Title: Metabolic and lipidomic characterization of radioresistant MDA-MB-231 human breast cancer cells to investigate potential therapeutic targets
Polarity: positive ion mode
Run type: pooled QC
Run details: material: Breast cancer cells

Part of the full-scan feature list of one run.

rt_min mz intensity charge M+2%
1.41 911.5 1.5e4 - -
1.41 1057.5 1.5e4 - -
1.41 1008.2 1.4e4 - -
1.41 642.2 1.4e4 - -
1.41 730.5 1.4e4 - -
1.41 1060.7 1.3e4 - -
1.41 533.0 1.2e4 - -
1.41 523.4 1.2e4 - -
1.41 600.9 1.2e4 - -
1.41 837.4 1.1e4 - -
1.41 768.4 2.3e4 1 -
1.41 833.6 1.7e4 - -
1.41 776.3 1.7e4 - -
1.41 897.0 1.5e4 - -
1.41 639.2 1.3e4 - -
1.41 1092.2 1.2e4 - -
1.41 1007.6 1.2e4 - -
1.41 931.4 1.2e4 - -
1.41 1087.3 1.1e4 - -
1.41 812.0 1.1e4 - -
1.41 1035.2 2.3e4 1 -
1.41 614.9 2.2e4 - -
1.41 577.0 2.1e4 - -
1.41 805.5 2.0e4 - -
1.41 772.6 1.9e4 1 -
1.41 815.5 1.9e4 - -
1.41 799.0 1.7e4 - -
1.41 1034.9 1.7e4 1 -
1.41 522.5 1.7e4 - -
1.41 830.8 1.6e4 - -
1.41 1044.3 1.6e4 - -
1.41 1028.1 1.4e4 - -
1.41 840.5 1.4e4 - -
1.41 707.4 1.3e4 - -
1.41 646.9 1.1e4 - -
1.41 600.6 1.1e4 - -
1.42 798.4 2.2e4 - -
1.42 735.5 1.6e4 - -
1.42 617.3 1.2e4 - -
1.42 896.0 2.0e4 1 -
1.42 816.1 1.9e4 - -
1.42 683.8 1.8e4 - -
1.42 537.2 1.8e4 - -
1.42 607.6 1.8e4 - -
1.42 806.8 1.6e4 - -
1.42 1087.9 1.4e4 - -
1.42 746.2 1.3e4 - -
1.42 1070.3 1.3e4 - -
1.42 778.2 1.3e4 - -
1.42 826.6 1.3e4 - -
1.42 906.3 1.1e4 - -
1.42 776.0 2.0e4 - -
1.42 772.4 1.8e4 1 -
1.42 792.3 1.6e4 - -
1.42 1040.9 1.6e4 - -
1.42 813.9 1.6e4 - -
1.42 1169.3 1.5e4 - -
1.42 813.5 1.4e4 - -
1.42 480.6 1.3e4 - -
1.42 630.7 1.3e4 - -
1.42 625.5 1.3e4 - -
1.42 1062.2 1.3e4 - -
1.42 1169.7 1.2e4 - -
1.42 1054.8 1.1e4 - -
1.42 747.5 2.2e4 - -
1.42 704.3 2.1e4 - -
1.42 756.4 1.5e4 - -
1.42 836.6 1.4e4 - -
1.42 1043.4 1.3e4 - -
1.42 960.1 1.3e4 - -
1.42 702.2 1.2e4 - -
1.42 985.1 2.3e4 - -
1.42 612.8 2.3e4 - -
1.42 706.5 2.1e4 - -
1.42 834.6 2.1e4 - -
1.42 790.3 2.1e4 - -
1.42 824.5 1.9e4 - -
1.42 775.5 1.8e4 - -
1.42 811.2 1.5e4 - -
1.42 523.0 1.4e4 - -
1.42 686.2 1.4e4 - -
1.42 1043.0 1.3e4 - -
1.42 668.3 1.2e4 - -
1.42 656.8 1.1e4 - -
1.43 684.0 1.9e4 - -
1.43 833.8 1.8e4 - -
1.43 799.7 1.8e4 - -
1.43 921.5 1.4e4 - -
1.43 670.6 1.2e4 - -
1.43 749.3 1.2e4 - -
1.43 1059.2 1.2e4 1 -
1.43 1038.8 1.1e4 - -
1.43 562.3 1.1e4 - -
1.43 987.5 1.1e4 - -
1.43 1043.6 1.1e4 - -
1.43 782.2 2.1e4 - -
1.43 808.7 1.8e4 - -
1.43 1044.1 1.6e4 - -
1.43 705.1 1.6e4 - -
1.43 641.0 1.5e4 - -
1.43 1072.5 1.5e4 - -
1.43 687.1 1.5e4 - -
1.43 840.7 1.4e4 - -
1.43 575.4 1.3e4 - -
1.43 583.0 1.3e4 - -
1.43 504.7 1.2e4 - -
1.43 1085.9 1.1e4 - -
1.43 814.8 2.1e4 - -
1.43 1168.4 1.9e4 - -
1.43 1044.8 1.8e4 - -
1.43 593.5 1.8e4 - -
1.43 822.4 1.6e4 - -
1.43 783.8 1.5e4 - -
1.43 945.4 1.5e4 - -
1.43 641.4 1.5e4 - -
1.43 623.0 1.4e4 - -
1.43 1032.2 1.4e4 - -
1.43 828.3 1.4e4 - -
1.43 763.1 1.3e4 - -
1.43 638.8 1.2e4 - -
1.43 795.0 1.2e4 - -
1.43 616.0 1.2e4 - -
1.43 1027.5 1.1e4 - -
1.43 537.1 1.9e4 1 -
1.43 1055.4 1.4e4 1 -
1.43 1170.5 1.4e4 - -
1.43 1032.1 1.3e4 - -
1.43 672.2 1.2e4 - -
1.43 702.9 1.1e4 - -
1.43 1038.3 1.7e4 1 -
1.43 896.6 1.6e4 - -
1.43 643.1 1.6e4 - -
1.43 750.3 1.6e4 - -
1.43 780.6 1.5e4 - -
1.43 631.0 1.4e4 - -
1.43 793.3 1.4e4 - -
1.43 718.8 1.4e4 - -
1.43 533.2 1.3e4 - -
1.43 1069.7 1.2e4 - -
1.43 932.2 1.2e4 - -
1.43 688.5 1.1e4 - -
1.44 704.6 2.3e4 1 -
1.44 797.3 2.0e4 - -
1.44 825.2 1.9e4 - -
1.44 796.0 1.8e4 - -
1.44 631.1 1.8e4 - -
1.44 703.8 1.8e4 - -
1.44 616.8 1.6e4 - -
1.44 1129.4 1.4e4 - -
1.44 599.2 1.3e4 - -
1.44 1088.1 1.2e4 - -
1.44 1129.9 1.2e4 - -
1.44 601.1 1.2e4 - -
1.44 768.7 2.0e4 1 -
1.44 830.7 1.9e4 - -
1.44 627.4 1.7e4 - -
1.44 596.5 1.5e4 - -
1.44 731.6 1.5e4 - -
1.44 735.4 1.4e4 - -
1.44 842.9 1.4e4 - -
1.44 676.8 1.3e4 - -
1.44 793.3 1.2e4 - -
1.44 1073.6 1.2e4 - -
1.44 642.4 1.1e4 - -
1.44 1086.8 1.1e4 - -
1.44 830.2 1.1e4 - -
1.44 627.1 2.3e4 - -
1.44 1070.6 1.6e4 - -
1.44 670.1 1.4e4 - -
1.44 752.3 1.3e4 - -
1.44 984.5 1.3e4 - -
1.44 919.7 1.2e4 - -
1.44 669.1 1.2e4 - -
1.44 628.7 1.2e4 - -
1.44 581.1 1.1e4 - -
1.44 798.9 2.4e4 - -
1.44 814.8 2.3e4 - -
1.44 585.2 2.1e4 - -
1.44 592.1 1.9e4 - -
1.44 730.5 1.6e4 - -
1.44 777.1 1.6e4 - -
1.44 607.9 1.6e4 - -
1.44 777.0 1.4e4 - -
1.44 798.0 1.4e4 - -
1.44 1056.2 1.3e4 - -
1.44 642.6 1.3e4 - -
1.44 657.3 1.2e4 - -
1.44 564.9 1.2e4 - -
1.44 829.3 1.2e4 - -
1.44 605.0 1.2e4 - -
1.44 618.0 1.2e4 - -
1.44 1036.0 2.2e4 - -
1.44 576.5 2.2e4 - -
1.44 508.7 2.1e4 - -
1.44 1044.5 1.8e4 - -
1.44 777.7 1.7e4 - -
1.44 721.2 1.7e4 - -
1.44 671.3 1.5e4 - -
1.44 813.3 1.3e4 - -
1.44 987.0 1.3e4 - -
